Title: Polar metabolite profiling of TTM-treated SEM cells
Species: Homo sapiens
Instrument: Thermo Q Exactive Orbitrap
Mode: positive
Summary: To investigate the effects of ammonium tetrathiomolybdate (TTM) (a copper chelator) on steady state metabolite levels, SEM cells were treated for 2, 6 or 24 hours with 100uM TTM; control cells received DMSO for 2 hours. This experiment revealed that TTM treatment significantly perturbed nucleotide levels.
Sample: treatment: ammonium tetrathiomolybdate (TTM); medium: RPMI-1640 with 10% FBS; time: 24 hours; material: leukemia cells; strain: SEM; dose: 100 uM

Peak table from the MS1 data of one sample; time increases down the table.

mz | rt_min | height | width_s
520.335 | 1.82 | 3.1e5 | 13
250.063 | 1.82 | 2.7e5 | 22
802.670 | 1.82 | 2.3e5 | 21
380.338 | 1.82 | 2.2e5 | 28
566.552 | 1.82 | 2.1e5 | 7
383.219 | 1.82 | 2.0e5 | 68
216.196 | 1.82 | 1.8e5 | 30
622.614 | 1.82 | 1.7e5 | 40
865.580 | 1.82 | 1.7e5 | 9
78.286 | 1.82 | 1.6e5 | 13
432.281 | 1.84 | 3.1e5 | 24
123.100 | 1.84 | 2.9e5 | 95
414.007 | 1.84 | 1.8e5 | 87
591.405 | 1.84 | 1.8e5 | 80
816.704 | 1.86 | 1.9e5 | 42
198.186 | 1.86 | 1.5e5 | 25
731.579 | 1.88 | 5.2e5 | 62
309.127 | 1.88 | 4.2e5 | 28
252.189 | 1.88 | 1.7e5 | 25
501.116 | 1.88 | 1.5e5 | 12
266.076 | 1.90 | 3.9e5 | 29
121.102 | 1.90 | 1.2e5 | 7
240.144 | 1.90 | 1.1e5 | 12
378.988 | 1.92 | 2.6e5 | 23
277.201 | 1.92 | 1.6e5 | 75
343.296 | 1.94 | 4.3e5 | 30
473.085 | 1.94 | 1.9e5 | 20
356.015 | 1.96 | 2.4e5 | 15
211.170 | 1.96 | 2.4e5 | 33
282.280 | 1.96 | 1.9e5 | 28
300.290 | 1.96 | 1.7e5 | 28
273.254 | 1.98 | 1.9e5 | 22
289.249 | 1.98 | 1.4e5 | 13
394.354 | 2.00 | 1.9e5 | 89
408.369 | 2.00 | 1.8e5 | 80
136.062 | 2.00 | 1.5e5 | 27
973.739 | 2.00 | 1.4e5 | 10
537.168 | 2.00 | 1.2e5 | 22
664.459 | 2.00 | 1.2e5 | 8
200.165 | 2.00 | 1.1e5 | 15
708.513 | 2.00 | 1.1e5 | 12
367.180 | 2.02 | 1.5e5 | 23
242.176 | 2.02 | 1.4e5 | 10
302.244 | 2.03 | 3.2e5 | 29
269.186 | 2.03 | 2.6e5 | 36
839.564 | 2.03 | 1.4e5 | 22
365.208 | 2.03 | 1.4e5 | 14
214.144 | 2.03 | 1.1e5 | 13
244.191 | 2.05 | 8.6e5 | 32
194.085 | 2.05 | 1.0e5 | 8
175.123 | 2.07 | 1.5e5 | 72
225.197 | 2.07 | 1.4e5 | 21
281.196 | 2.07 | 1.3e5 | 13
101.071 | 2.07 | 1.3e5 | 9
266.223 | 2.09 | 2.1e5 | 19
117.091 | 2.09 | 1.4e5 | 9
764.524 | 2.09 | 1.2e5 | 13
131.118 | 2.09 | 1.2e5 | 10
212.165 | 2.11 | 2.9e5 | 22
181.170 | 2.11 | 1.6e5 | 16
225.160 | 2.11 | 1.6e5 | 21
285.181 | 2.11 | 1.5e5 | 13
212.129 | 2.11 | 1.5e5 | 14
327.202 | 2.11 | 1.5e5 | 19
166.123 | 2.11 | 1.3e5 | 6
270.218 | 2.11 | 1.2e5 | 15
161.108 | 2.11 | 1.1e5 | 8
344.228 | 2.13 | 4.9e5 | 27
135.102 | 2.13 | 3.3e5 | 42
774.543 | 2.13 | 1.6e5 | 14
230.175 | 2.13 | 1.5e5 | 20
395.996 | 2.13 | 1.4e5 | 21
606.555 | 2.13 | 1.1e5 | 5
91.054 | 2.15 | 1.9e5 | 19
427.097 | 2.15 | 1.9e5 | 16
236.048 | 2.15 | 1.8e5 | 15
330.124 | 2.15 | 1.5e5 | 16
883.610 | 2.15 | 1.2e5 | 12
193.144 | 2.17 | 2.5e5 | 30
223.154 | 2.17 | 1.6e5 | 23
516.010 | 2.17 | 1.1e5 | 6
300.202 | 2.19 | 5.2e5 | 24
251.176 | 2.19 | 4.2e5 | 22
451.064 | 2.19 | 1.2e5 | 8
283.175 | 2.21 | 4.4e5 | 19
310.249 | 2.21 | 3.9e5 | 23
87.624 | 2.21 | 3.9e5 | 25
703.551 | 2.21 | 2.3e5 | 24
810.682 | 2.21 | 1.5e5 | 14
210.101 | 2.21 | 1.2e5 | 6
154.123 | 2.21 | 1.2e5 | 14
566.552 | 2.21 | 1.1e5 | 5
256.176 | 2.23 | 6.2e5 | 19
222.032 | 2.23 | 5.6e5 | 14
445.053 | 2.23 | 5.1e5 | 10
302.197 | 2.23 | 3.3e5 | 22
503.107 | 2.23 | 2.8e5 | 9
224.029 | 2.23 | 2.2e5 | 9
388.395 | 2.23 | 2.1e5 | 73
284.207 | 2.23 | 2.1e5 | 15
